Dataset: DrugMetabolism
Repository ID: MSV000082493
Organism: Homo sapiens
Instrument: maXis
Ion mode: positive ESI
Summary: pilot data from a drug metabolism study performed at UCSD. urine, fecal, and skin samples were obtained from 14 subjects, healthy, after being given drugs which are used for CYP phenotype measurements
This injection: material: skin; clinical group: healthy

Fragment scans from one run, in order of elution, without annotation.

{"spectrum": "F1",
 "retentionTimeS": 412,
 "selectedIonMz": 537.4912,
 "productMz": [264.2696,281.2968,282.2819,292.3032,299.3056,381.7975,426.8004,471.7916,489.8036,490.8109,507.8335,518.4879,535.4613,537.4857],
 "relInt": [20,21,23,11,13,20,17,22,75,15,13,16,12,100]}

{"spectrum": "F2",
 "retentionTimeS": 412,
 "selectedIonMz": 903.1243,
 "productMz": [99.0766,117.0848,186.1227,255.2291,273.1910,447.2968,892.1367,895.1609,899.6829,900.1459,900.6397,901.1485,901.6161,903.1262],
 "relInt": [4,3,4,3,5,4,3,3,6,11,19,9,30,100]}

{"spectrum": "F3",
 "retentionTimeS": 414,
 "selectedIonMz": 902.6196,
 "productMz": [175.1300,215.1440,244.1617,349.2590,447.2938,505.3404,679.4506,680.4553,795.5422,796.5389,898.6722,900.1519,900.6416,902.6218],
 "relInt": [3,4,2,2,2,2,2,3,3,2,3,11,7,100]}

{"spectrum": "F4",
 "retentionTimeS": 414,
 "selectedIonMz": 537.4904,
 "productMz": [123.1140,264.2738,282.2803,336.8009,381.7978,393.2173,408.7892,426.8032,471.7945,489.8034,496.5558,507.8066,519.4944,537.4880],
 "relInt": [12,13,32,16,39,11,17,21,19,100,15,17,14,70]}

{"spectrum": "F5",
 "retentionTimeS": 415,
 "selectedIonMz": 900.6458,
 "productMz": [81.0246,157.1201,175.1275,186.1248,215.1480,302.2076,418.7899,447.2974,563.3876,621.4162,679.4592,795.5513,898.1607,900.6463],
 "relInt": [46,34,59,33,35,43,32,38,36,62,67,56,41,100]}

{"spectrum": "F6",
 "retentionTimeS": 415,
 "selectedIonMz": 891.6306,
 "productMz": [115.0707,117.0869,175.1319,186.1212,215.1443,244.1634,273.1878,389.2527,505.3348,621.4225,679.4645,737.5009,795.5383,853.5764],
 "relInt": [63,51,53,70,49,50,100,53,66,47,47,61,40,41]}

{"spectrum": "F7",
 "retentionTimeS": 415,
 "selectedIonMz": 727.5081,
 "productMz": [115.0941,664.4584,665.4601,685.4656,723.5733,724.5790,724.8293,725.1474,725.4844,725.5925,725.7717,725.8511,725.9659,727.5094],
 "relInt": [5,13,5,4,9,5,4,7,16,26,4,4,4,100]}

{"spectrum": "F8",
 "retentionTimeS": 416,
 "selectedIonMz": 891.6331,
 "productMz": [101.0913,117.0867,175.1307,186.1228,215.1434,233.1752,244.1657,273.1870,302.2067,331.2269,505.3333,563.3788,621.4205,737.4928],
 "relInt": [41,57,51,59,45,41,52,100,64,48,47,39,63,48]}

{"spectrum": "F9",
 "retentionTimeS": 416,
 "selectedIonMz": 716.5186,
 "productMz": [99.0761,115.1068,159.1409,173.1510,185.1316,214.1559,233.1764,243.1765,272.1929,273.1889,289.2397,301.7126,713.5555,714.5464],
 "relInt": [12,35,11,60,17,19,24,33,20,17,16,24,100,48]}

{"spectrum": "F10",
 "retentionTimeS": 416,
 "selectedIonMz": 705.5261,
 "productMz": [108.0841,115.1083,117.0876,137.1047,157.1060,159.1304,173.1497,175.1308,227.1967,233.1747,283.2632,291.2150,365.1365,366.1361],
 "relInt": [9,29,43,12,9,9,20,31,13,22,11,14,100,24]}

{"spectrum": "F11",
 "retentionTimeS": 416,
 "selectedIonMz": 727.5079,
 "productMz": [173.1525,214.1566,231.1982,301.2178,664.4587,665.4555,724.5787,724.8246,725.0280,725.1613,725.5399,725.5865,725.8423,727.5053],
 "relInt": [6,3,5,3,5,5,4,5,10,5,15,22,3,100]}

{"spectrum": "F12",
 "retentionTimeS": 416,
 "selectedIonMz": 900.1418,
 "productMz": [99.0771,157.1196,175.1339,186.1185,447.2958,505.3446,563.3839,621.4213,622.4362,737.5034,853.5831,897.6725,898.1775,900.1541],
 "relInt": [27,29,40,26,49,41,41,26,28,27,27,30,26,100]}

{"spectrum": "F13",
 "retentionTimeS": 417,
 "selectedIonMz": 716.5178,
 "productMz": [115.1076,117.0878,157.1183,173.1508,185.1320,214.1519,231.1957,233.1742,243.1762,269.7188,272.1906,301.2167,713.5571,714.5615],
 "relInt": [71,82,26,90,46,100,37,43,91,24,31,34,83,53]}

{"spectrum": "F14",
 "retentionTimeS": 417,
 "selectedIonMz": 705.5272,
 "productMz": [99.0760,101.0918,115.0683,115.1066,117.0874,166.1214,173.1518,175.1309,233.1737,261.1340,291.2194,365.1374,366.1369,621.4231],
 "relInt": [18,28,19,41,79,26,47,60,26,18,24,100,23,14]}

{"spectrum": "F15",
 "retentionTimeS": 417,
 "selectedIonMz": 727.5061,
 "productMz": [173.1531,185.1325,186.1236,193.1412,233.1428,243.1774,301.7213,309.2788,685.4464,724.5702,725.0333,725.1689,725.5863,727.5096],
 "relInt": [6,3,3,2,2,4,3,3,3,3,5,5,13,100]}

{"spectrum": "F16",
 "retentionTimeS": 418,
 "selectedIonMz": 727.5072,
 "productMz": [81.0225,115.1059,173.1497,185.1336,243.1743,608.3975,664.4594,724.5868,725.0325,725.1581,725.5409,725.5841,725.8345,727.5076],
 "relInt": [2,3,8,4,4,3,3,2,11,3,14,16,3,100]}

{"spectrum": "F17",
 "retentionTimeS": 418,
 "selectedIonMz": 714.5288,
 "productMz": [115.1096,117.0876,173.1521,175.1289,185.1286,186.1350,214.1525,231.1926,233.1727,243.1762,301.2142,429.2792,601.4295,679.4487],
 "relInt": [56,77,100,35,42,28,79,22,30,73,28,25,21,22]}

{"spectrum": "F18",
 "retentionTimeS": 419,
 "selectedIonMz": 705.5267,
 "productMz": [101.0909,115.0710,115.1088,117.0876,173.1138,173.1512,175.1313,176.1344,227.1996,233.1753,291.2146,349.2647,365.1366,366.1395],
 "relInt": [14,11,85,100,13,74,95,10,16,51,19,10,82,10]}

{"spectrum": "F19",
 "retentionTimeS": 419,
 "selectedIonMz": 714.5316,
 "productMz": [81.0233,115.1083,117.0866,173.1515,175.1285,185.1325,214.1540,231.1960,233.1744,243.1761,272.1945,311.2285,330.2373,347.2778],
 "relInt": [19,49,25,100,11,34,44,23,19,29,18,12,11,10]}

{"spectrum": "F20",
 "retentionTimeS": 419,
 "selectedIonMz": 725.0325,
 "productMz": [157.1202,173.1514,214.1548,227.2017,439.2032,495.2642,608.3999,632.0472,663.4545,664.4587,665.4619,679.4553,685.4402,725.0315],
 "relInt": [17,28,14,18,21,38,20,15,100,76,15,14,15,63]}

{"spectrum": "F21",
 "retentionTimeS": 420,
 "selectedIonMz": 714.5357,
 "productMz": [81.0261,99.0742,115.0685,115.1065,117.0860,157.1198,173.1510,185.1315,214.1537,231.1947,233.1739,243.1743,289.2437,301.2189],
 "relInt": [20,13,13,59,27,12,100,72,73,27,27,34,15,20]}

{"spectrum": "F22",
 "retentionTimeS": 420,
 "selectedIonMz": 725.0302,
 "productMz": [99.0752,115.1077,173.1486,185.1356,214.1546,233.1801,243.1729,272.2016,551.3379,607.3867,608.3823,663.4532,664.4621,725.0272],
 "relInt": [18,24,63,25,26,19,24,24,39,39,22,100,40,53]}

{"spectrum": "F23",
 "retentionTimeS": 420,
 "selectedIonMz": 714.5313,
 "productMz": [81.0253,115.1072,117.0873,173.1520,175.1298,185.1304,214.1528,231.1938,232.1962,233.1759,243.1748,272.1951,301.2203,545.3569],
 "relInt": [27,36,15,100,16,28,42,31,14,28,26,14,12,11]}

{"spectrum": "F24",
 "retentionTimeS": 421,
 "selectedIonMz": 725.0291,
 "productMz": [81.0253,115.1054,117.0854,173.1487,214.1564,495.2688,551.3320,607.3935,608.3947,663.4540,664.4586,722.6066,722.8571,725.0343],
 "relInt": [25,25,27,44,30,37,29,87,37,100,54,25,23,99]}

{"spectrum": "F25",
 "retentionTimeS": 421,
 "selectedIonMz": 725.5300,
 "productMz": [115.1086,117.0873,173.1555,175.1400,214.1511,272.1890,365.1341,551.3307,607.3977,608.3960,663.4571,664.4535,723.5746,725.5228],
 "relInt": [20,32,34,19,35,15,17,39,32,21,92,45,47,100]}

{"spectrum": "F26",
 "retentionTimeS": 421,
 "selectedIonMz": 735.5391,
 "productMz": [115.0697,115.1059,117.0873,137.1042,191.1697,233.1813,280.1837,291.2239,411.3646,412.3752,425.3148,480.2863,727.5067,733.4932],
 "relInt": [69,58,100,58,54,67,72,57,51,54,51,54,55,69]}

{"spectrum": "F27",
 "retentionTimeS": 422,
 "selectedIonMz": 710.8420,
 "productMz": [108.0831,117.0876,173.1514,175.1313,185.1158,186.1243,215.1472,331.2257,365.1378,366.1367,367.1428,707.4916,707.5908,708.4940],
 "relInt": [14,21,19,11,15,19,14,12,100,55,14,31,12,15]}

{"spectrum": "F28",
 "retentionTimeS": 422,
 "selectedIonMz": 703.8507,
 "productMz": [99.0774,108.0809,115.1068,117.0866,157.1185,173.1506,175.1319,231.1918,233.1715,256.2302,283.2630,365.1384,366.1426,465.3388],
 "relInt": [22,23,22,93,19,58,88,21,44,14,15,100,27,17]}

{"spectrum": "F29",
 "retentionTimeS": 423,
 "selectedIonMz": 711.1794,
 "productMz": [99.0785,108.0813,117.0869,137.1025,166.1267,173.1528,175.1296,233.1705,273.1888,365.1343,366.1404,707.4805,707.5717,708.5786],
 "relInt": [21,30,59,44,25,28,39,38,23,100,66,26,24,23]}

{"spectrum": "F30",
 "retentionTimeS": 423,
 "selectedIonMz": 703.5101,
 "productMz": [101.0920,108.0823,115.0701,115.1074,117.0879,137.1035,166.1274,173.1508,175.1305,176.1357,233.1751,291.2132,365.1349,366.1411],
 "relInt": [24,50,31,30,93,19,24,32,79,17,66,17,100,29]}

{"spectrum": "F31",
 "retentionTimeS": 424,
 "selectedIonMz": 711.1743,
 "productMz": [81.0247,108.0812,117.0871,137.1044,185.1294,195.1458,195.8009,196.1354,233.1757,365.1325,366.1431,707.4816,707.5703,708.5790],
 "relInt": [31,54,59,35,25,35,25,20,28,100,73,34,24,41]}

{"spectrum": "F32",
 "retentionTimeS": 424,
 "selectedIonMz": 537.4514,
 "productMz": [133.0847,282.2839,299.3090,336.7987,363.7913,381.7979,415.8162,426.8024,471.7954,489.8038,490.8058,507.8232,520.5126,537.4509],
 "relInt": [5,6,9,7,14,14,4,4,9,20,6,7,17,100]}

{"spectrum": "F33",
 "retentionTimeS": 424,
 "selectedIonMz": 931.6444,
 "productMz": [186.1257,328.0550,332.2087,337.1069,337.1466,360.2527,488.3693,632.7383,927.6946,928.6477,929.1533,929.6688,929.9947,931.6428],
 "relInt": [12,5,4,10,5,6,5,5,6,8,10,34,6,100]}

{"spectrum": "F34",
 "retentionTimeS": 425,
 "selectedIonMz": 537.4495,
 "productMz": [282.2815,299.3149,336.7982,363.7914,381.8009,426.7997,444.8090,453.7880,471.7871,489.8068,490.8167,507.8020,520.4991,537.4490],
 "relInt": [9,4,5,5,10,15,5,4,5,44,5,4,5,100]}

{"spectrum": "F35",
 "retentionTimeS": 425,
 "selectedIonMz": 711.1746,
 "productMz": [108.0800,117.0861,137.1023,166.1278,175.1313,186.1174,233.1744,273.1863,365.1329,366.1372,563.3810,621.4149,707.5325,708.5873],
 "relInt": [28,45,38,17,51,18,20,19,100,62,15,20,15,18]}

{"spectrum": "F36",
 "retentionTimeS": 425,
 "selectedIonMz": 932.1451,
 "productMz": [157.1196,331.2076,389.2475,456.8009,563.3846,738.4841,793.5021,795.5490,905.9915,929.1656,929.6636,930.1672,930.6389,932.1449],
 "relInt": [5,4,4,4,4,4,4,4,5,13,9,10,29,100]}

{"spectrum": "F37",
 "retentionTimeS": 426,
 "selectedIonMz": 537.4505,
 "productMz": [221.1169,281.2998,282.2790,299.3081,300.2950,363.7926,381.7989,426.7974,444.8062,471.7991,489.8054,507.8205,535.2796,537.4498],
 "relInt": [3,3,6,4,6,5,12,8,5,4,23,4,3,100]}

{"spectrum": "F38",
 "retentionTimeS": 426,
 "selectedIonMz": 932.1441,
 "productMz": [235.1665,244.1621,302.2114,405.1807,679.4695,737.4970,920.6482,921.6577,927.7044,929.1496,929.6669,930.1713,930.6392,932.1430],
 "relInt": [4,6,6,4,4,4,4,4,8,10,17,6,23,100]}

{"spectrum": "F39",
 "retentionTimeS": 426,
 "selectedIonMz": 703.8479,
 "productMz": [87.0384,99.0750,101.0933,108.0803,115.0690,117.0871,137.1021,175.1323,195.1459,233.1734,283.2626,291.2254,365.1353,366.1349],
 "relInt": [17,11,13,26,13,54,16,25,12,26,11,12,100,11]}

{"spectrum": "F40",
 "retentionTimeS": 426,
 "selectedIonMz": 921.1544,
 "productMz": [101.0914,117.0853,175.1287,215.1430,233.1716,244.1646,273.1859,302.2072,331.2251,360.2547,505.3430,679.4667,737.4984,917.6939],
 "relInt": [39,38,59,73,46,64,100,51,38,40,49,42,48,43]}

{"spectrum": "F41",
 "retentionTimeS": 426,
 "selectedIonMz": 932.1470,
 "productMz": [157.1069,245.1666,389.2499,505.3348,563.3730,621.4290,680.4605,795.5459,796.5616,853.6096,929.1616,929.6632,930.1634,932.1459],
 "relInt": [2,2,4,3,2,3,2,3,2,2,15,13,8,100]}

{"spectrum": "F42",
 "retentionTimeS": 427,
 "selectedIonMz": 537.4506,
 "productMz": [233.2395,254.2499,282.2766,283.2825,299.2994,318.7919,363.7925,381.8002,408.7837,426.7989,471.8076,489.8116,490.8128,537.4490],
 "relInt": [5,5,10,4,8,6,6,8,4,12,7,31,4,100]}

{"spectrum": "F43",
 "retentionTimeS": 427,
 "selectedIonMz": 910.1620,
 "productMz": [99.0751,101.0927,115.0715,117.0877,137.1026,157.1196,175.1311,204.1502,233.1742,262.1947,291.2160,320.2388,349.2519,367.2680],
 "relInt": [37,20,35,87,27,34,90,41,100,35,52,23,21,20]}

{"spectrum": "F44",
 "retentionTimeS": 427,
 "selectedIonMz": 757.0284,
 "productMz": [173.1499,175.1291,185.1234,273.1644,321.2354,330.2421,466.7512,600.9827,640.7281,736.5906,753.4960,754.0505,754.5547,757.0330],
 "relInt": [13,11,8,8,8,8,8,8,9,10,10,8,23,100]}

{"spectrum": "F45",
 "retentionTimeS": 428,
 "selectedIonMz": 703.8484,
 "productMz": [87.0376,108.0817,117.0870,137.1019,157.1178,166.1251,175.1279,195.1479,204.1461,233.1755,283.2648,291.2148,365.1341,366.1375],
 "relInt": [11,12,38,14,11,34,15,10,9,13,8,22,100,19]}

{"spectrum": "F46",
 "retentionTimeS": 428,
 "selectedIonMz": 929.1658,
 "productMz": [117.0889,175.1341,186.1220,206.1387,235.1638,447.2870,621.4230,679.4532,681.4789,737.5092,795.5502,853.5885,910.0245,929.1678],
 "relInt": [23,19,28,26,38,26,31,35,23,27,33,35,23,100]}

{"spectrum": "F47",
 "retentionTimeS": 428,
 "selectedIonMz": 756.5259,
 "productMz": [89.0537,109.0959,173.1472,211.0931,214.1574,262.2484,361.0334,445.2357,753.2916,753.5865,754.0488,754.4944,754.5557,756.5271],
 "relInt": [3,3,4,3,6,4,3,10,4,7,5,4,11,100]}

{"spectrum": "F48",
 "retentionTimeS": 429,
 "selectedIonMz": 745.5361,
 "productMz": [81.0264,115.1061,117.0881,173.1502,175.1344,185.1300,214.1537,231.1975,243.1743,244.1837,272.1972,301.2199,301.7264,435.3159],
 "relInt": [25,45,47,62,30,52,100,20,44,23,69,42,24,16]}

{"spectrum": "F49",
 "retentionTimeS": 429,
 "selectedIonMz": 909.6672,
 "productMz": [99.0732,115.0718,117.0864,137.1050,157.1168,175.1322,195.1437,204.1547,233.1741,262.1962,291.2174,320.2281,349.2600,367.2680],
 "relInt": [25,16,65,16,16,64,17,44,100,26,44,15,37,18]}

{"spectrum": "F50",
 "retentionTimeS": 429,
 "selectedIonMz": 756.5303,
 "productMz": [115.1075,214.1497,239.1137,251.1807,427.9297,429.2937,734.7892,752.5998,753.3774,753.5795,753.6296,754.0571,754.5472,756.5224],
 "relInt": [5,6,4,4,4,4,4,4,4,13,4,16,10,100]}

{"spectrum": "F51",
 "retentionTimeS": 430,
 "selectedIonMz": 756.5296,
 "productMz": [115.1057,117.0870,173.1496,185.1324,231.1942,272.1933,736.6154,752.5246,752.6060,753.5928,754.0519,754.4880,754.5550,756.5275],
 "relInt": [4,2,4,4,2,3,2,2,4,6,9,3,13,100]}

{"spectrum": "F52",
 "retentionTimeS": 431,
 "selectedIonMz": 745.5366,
 "productMz": [81.0278,115.1077,117.0872,173.1503,175.1324,185.1338,214.1544,231.1946,233.1696,243.1753,272.1962,289.2373,301.2160,742.5836],
 "relInt": [17,41,35,100,24,57,67,30,25,61,32,23,24,16]}

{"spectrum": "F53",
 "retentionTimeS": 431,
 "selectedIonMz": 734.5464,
 "productMz": [101.0907,115.0698,115.1076,116.1112,117.0870,166.1256,173.1524,175.1299,215.1402,233.1744,349.2592,380.2491,407.3007,563.5089],
 "relInt": [15,16,45,13,100,21,75,74,13,37,17,13,19,14]}

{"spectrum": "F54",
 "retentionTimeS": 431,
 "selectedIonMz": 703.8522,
 "productMz": [81.0660,99.0753,101.0910,108.0811,117.0872,137.1035,157.1209,166.1262,175.1326,233.1729,262.1884,365.1335,366.1433,407.2987],
 "relInt": [20,33,14,54,55,45,29,48,57,33,14,100,20,14]}

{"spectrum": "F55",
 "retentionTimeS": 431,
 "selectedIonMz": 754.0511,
 "productMz": [115.1045,173.1507,185.1333,231.2003,233.1743,236.1566,243.1669,441.2064,710.2737,746.0416,751.5214,751.6050,752.5320,754.0607],
 "relInt": [19,27,45,18,25,12,21,12,17,13,31,100,15,28]}

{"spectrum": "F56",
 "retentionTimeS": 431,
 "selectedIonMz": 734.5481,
 "productMz": [99.0742,108.0844,115.0718,115.1085,117.0884,137.1048,157.1193,173.1515,175.1274,233.1730,289.2409,291.2164,302.2058,570.3842],
 "relInt": [28,28,40,77,91,18,17,100,89,71,16,27,16,18]}

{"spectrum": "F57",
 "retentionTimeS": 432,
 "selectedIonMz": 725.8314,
 "productMz": [115.0704,117.0853,157.1152,175.1309,194.1001,267.1763,552.3279,607.3985,663.4581,664.4628,713.3984,723.5837,723.8529,725.8289],
 "relInt": [14,10,10,10,11,17,10,10,27,10,9,15,12,100]}

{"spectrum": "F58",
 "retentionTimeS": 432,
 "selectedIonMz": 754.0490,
 "productMz": [173.1498,233.1718,385.2220,406.6537,445.3347,476.2773,679.4726,737.4649,751.5346,751.6047,751.7936,752.0757,752.5188,754.0488],
 "relInt": [33,19,10,12,18,12,10,13,31,52,14,15,14,100]}

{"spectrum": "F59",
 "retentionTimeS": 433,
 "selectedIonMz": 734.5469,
 "productMz": [99.0766,101.0895,115.0715,115.1069,117.0877,173.1537,174.1459,175.1299,176.1365,203.1658,233.1759,291.2151,407.3100,731.5247],
 "relInt": [32,33,22,88,100,80,15,57,16,15,28,14,15,14]}

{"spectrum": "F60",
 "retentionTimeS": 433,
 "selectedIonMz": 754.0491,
 "productMz": [115.1073,173.1497,174.1542,214.1552,243.1849,272.1942,277.9181,301.2243,557.2961,605.9634,746.0190,751.5110,751.6033,754.0513],
 "relInt": [26,54,19,35,23,25,18,16,17,19,20,26,95,100]}

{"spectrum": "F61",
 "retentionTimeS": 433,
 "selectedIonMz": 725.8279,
 "productMz": [87.0377,115.0700,117.0891,175.0876,175.1293,186.1238,380.2400,447.2971,551.3254,552.3470,607.3989,663.4609,664.4548,725.8290],
 "relInt": [12,12,13,13,17,10,11,10,10,10,10,16,11,100]}

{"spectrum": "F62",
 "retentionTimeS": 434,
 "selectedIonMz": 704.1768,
 "productMz": [87.0369,108.0820,115.0718,117.0877,137.1048,157.1185,166.1262,175.1323,233.1736,291.2184,349.2563,365.1358,366.1384,425.3171],
 "relInt": [11,32,24,91,19,25,25,54,45,13,16,100,27,11]}

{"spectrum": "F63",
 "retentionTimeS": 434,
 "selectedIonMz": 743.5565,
 "productMz": [115.1092,117.0874,173.1511,185.1313,214.1543,231.1865,234.1754,243.1793,269.7146,272.1969,301.2237,309.2740,739.5634,741.5773],
 "relInt": [48,28,100,48,79,17,15,36,12,36,15,11,11,38]}

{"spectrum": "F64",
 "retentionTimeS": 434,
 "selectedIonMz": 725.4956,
 "productMz": [99.0765,117.0875,175.1323,233.1714,247.8284,305.8698,467.3048,551.3332,607.3917,663.4523,664.4539,679.4568,723.8434,725.4959],
 "relInt": [13,24,19,19,16,12,15,14,22,46,23,21,13,100]}

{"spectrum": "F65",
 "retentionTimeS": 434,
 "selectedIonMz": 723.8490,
 "productMz": [99.0742,115.0726,157.1191,286.8616,328.1794,357.2000,409.2719,438.2885,495.2693,552.3312,608.3843,663.4563,664.4788,679.4675],
 "relInt": [24,33,24,25,23,23,22,33,25,26,31,100,23,28]}

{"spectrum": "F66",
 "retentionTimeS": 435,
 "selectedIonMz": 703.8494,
 "productMz": [87.0388,99.0744,108.0815,115.0710,117.0869,137.1029,157.1195,166.1246,175.1310,176.1349,204.1524,233.1743,291.2189,365.1332],
 "relInt": [30,38,71,55,100,28,17,58,91,20,34,58,36,81]}

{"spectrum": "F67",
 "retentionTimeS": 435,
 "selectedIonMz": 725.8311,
 "productMz": [117.0873,137.1032,175.1315,233.1740,409.2638,505.3347,525.3506,551.3248,607.3861,663.4584,664.4483,723.8435,724.1768,725.8307],
 "relInt": [21,13,23,14,13,12,15,13,11,30,10,10,12,100]}

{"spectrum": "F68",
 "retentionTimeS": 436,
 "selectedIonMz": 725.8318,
 "productMz": [101.0924,108.0811,115.0714,117.0859,157.1165,175.1305,233.1748,291.2205,305.8692,409.2687,663.4529,664.4543,724.1793,725.8298],
 "relInt": [6,10,5,15,5,6,9,6,6,8,18,7,8,100]}

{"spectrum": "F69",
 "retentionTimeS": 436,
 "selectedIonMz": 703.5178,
 "productMz": [99.0755,108.0814,115.0717,117.0868,118.0899,137.1037,157.1203,166.1267,175.1303,195.1555,204.1528,233.1712,291.2099,365.1328],
 "relInt": [28,52,26,100,21,42,31,40,96,15,30,55,27,97]}

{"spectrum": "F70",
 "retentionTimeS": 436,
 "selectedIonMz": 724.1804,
 "productMz": [99.0749,108.0813,117.0898,137.1028,215.1485,232.1126,233.1734,380.2435,551.3148,607.3910,663.4556,664.4566,721.4518,724.1766],
 "relInt": [34,71,58,30,40,32,48,28,35,53,100,32,28,30]}

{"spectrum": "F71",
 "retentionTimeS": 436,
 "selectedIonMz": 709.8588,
 "productMz": [108.0823,115.0721,117.0865,137.1047,157.1193,166.1238,175.1310,186.1216,215.1481,233.1785,365.1348,366.1394,447.2908,707.5807],
 "relInt": [30,13,37,33,17,24,24,14,19,18,100,31,16,17]}

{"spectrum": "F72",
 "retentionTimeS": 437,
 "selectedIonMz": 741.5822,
 "productMz": [108.0820,115.1079,117.0850,173.1481,185.1348,231.1935,233.1759,243.1757,272.1959,272.6967,347.2825,409.2669,438.2978,741.5842],
 "relInt": [12,11,7,12,8,8,14,18,9,8,8,7,8,100]}

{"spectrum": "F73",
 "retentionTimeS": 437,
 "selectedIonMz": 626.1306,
 "productMz": [622.0294,623.0325,624.0328],
 "relInt": [13,100,18]}

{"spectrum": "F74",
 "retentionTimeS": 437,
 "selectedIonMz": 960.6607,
 "productMz": [117.0891,233.1817,327.1152,331.2251,409.2773,416.8269,621.4321,642.9883,949.7168,950.2084,952.3873,958.6789,958.7806,960.6633],
 "relInt": [8,9,8,7,10,10,8,8,8,8,8,12,8,100]}

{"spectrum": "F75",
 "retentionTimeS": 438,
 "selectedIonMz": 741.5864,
 "productMz": [117.0860,173.1515,174.1530,214.1531,215.1398,247.8378,251.7942,301.2236,397.3994,425.3111,433.3036,679.4510,720.0031,741.5818],
 "relInt": [7,11,8,16,13,8,6,6,6,6,8,9,7,100]}

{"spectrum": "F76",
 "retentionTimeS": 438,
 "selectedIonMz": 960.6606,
 "productMz": [174.0734,281.2577,287.0249,333.2219,343.1734,351.1640,527.3441,679.4435,795.5426,923.8046,952.5153,958.1861,958.6816,960.6622],
 "relInt": [7,11,7,7,8,7,7,9,9,7,11,8,28,100]}

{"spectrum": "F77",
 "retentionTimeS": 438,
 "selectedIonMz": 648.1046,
 "productMz": [337.1054,338.1105,648.1125],
 "relInt": [100,17,8]}

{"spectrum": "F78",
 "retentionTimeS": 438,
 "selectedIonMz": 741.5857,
 "productMz": [115.1030,117.0835,214.1559,264.1581,309.2722,389.2431,433.3025,447.2833,610.4008,719.9924,735.4981,737.5001,739.6185,741.5831],
 "relInt": [5,12,9,4,4,6,10,5,5,4,8,8,8,100]}

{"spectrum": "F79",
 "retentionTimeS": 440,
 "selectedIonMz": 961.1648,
 "productMz": [168.0534,175.1221,354.2545,419.1580,424.6944,429.0829,447.2877,889.5355,911.6320,958.0436,958.1826,958.6777,959.1786,961.1664],
 "relInt": [3,6,4,3,3,5,4,3,6,3,5,8,4,100]}

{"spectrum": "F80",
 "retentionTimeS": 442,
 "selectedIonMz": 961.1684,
 "productMz": [117.0907,133.0827,310.3094,341.0121,564.3861,622.4266,737.5048,780.2980,947.3545,958.1868,958.6785,959.1680,959.6539,961.1619],
 "relInt": [3,2,2,3,5,3,3,2,2,8,9,3,5,100]}

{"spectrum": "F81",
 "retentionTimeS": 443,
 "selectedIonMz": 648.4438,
 "productMz": [337.1049,338.1070,648.4435],
 "relInt": [100,12,18]}

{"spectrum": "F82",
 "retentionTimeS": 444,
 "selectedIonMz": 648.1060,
 "productMz": [233.1768,337.1047,338.1071,621.4232,648.1041],
 "relInt": [4,100,19,6,23]}

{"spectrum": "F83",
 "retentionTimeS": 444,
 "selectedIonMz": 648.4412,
 "productMz": [337.1056,338.1091,648.4429],
 "relInt": [100,17,29]}

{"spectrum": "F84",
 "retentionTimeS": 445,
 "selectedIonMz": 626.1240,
 "productMz": [108.0806,117.0878,175.1289,233.1731,247.9326,541.0120,622.0317,623.0312,624.0370],
 "relInt": [7,10,11,4,5,6,12,100,19]}

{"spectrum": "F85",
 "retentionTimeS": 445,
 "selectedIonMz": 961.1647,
 "productMz": [117.0890,273.1619,563.3743,621.4217,679.4600,737.5065,911.6204,958.0024,958.1889,958.6772,959.1372,959.1984,959.6367,961.1666],
 "relInt": [3,3,4,2,3,5,2,2,7,5,2,5,3,100]}

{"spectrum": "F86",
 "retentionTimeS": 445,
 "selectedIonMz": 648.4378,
 "productMz": [337.1055,338.1035,648.4435],
 "relInt": [100,8,45]}

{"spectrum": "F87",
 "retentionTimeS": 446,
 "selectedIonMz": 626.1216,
 "productMz": [117.0855,137.1034,175.1279,233.1738,245.9335,246.9201,287.9456,289.9441,475.9944,540.0101,541.0028,622.0311,623.0328,624.0332],
 "relInt": [9,6,5,5,9,5,6,4,4,4,5,13,100,30]}

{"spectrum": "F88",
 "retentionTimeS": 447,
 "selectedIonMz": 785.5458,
 "productMz": [82.0667,87.0433,166.1244,217.1913,236.1651,648.4417,725.4907,726.1704,783.0917,783.2795,783.4575,783.5766,783.8447,785.5525],
 "relInt": [10,9,9,6,6,6,6,10,7,15,7,9,7,100]}

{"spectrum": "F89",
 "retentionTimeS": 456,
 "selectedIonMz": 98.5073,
 "productMz": [77.9947,86.9986,88.0001,88.9485,89.9595,90.9462,96.0040,96.0269,97.0048],
 "relInt": [26,88,16,6,10,7,100,13,11]}

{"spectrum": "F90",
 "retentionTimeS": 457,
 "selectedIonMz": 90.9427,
 "productMz": [75.9891,77.9955,86.9992,87.9978,88.9973,90.9399],
 "relInt": [15,24,100,22,32,60]}

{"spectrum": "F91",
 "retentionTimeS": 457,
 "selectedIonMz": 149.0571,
 "productMz": [105.0286,106.0335,126.0377,129.9336,130.9632,131.9740,132.0502,138.0303,149.0567],
 "relInt": [21,11,7,5,6,9,7,5,100]}
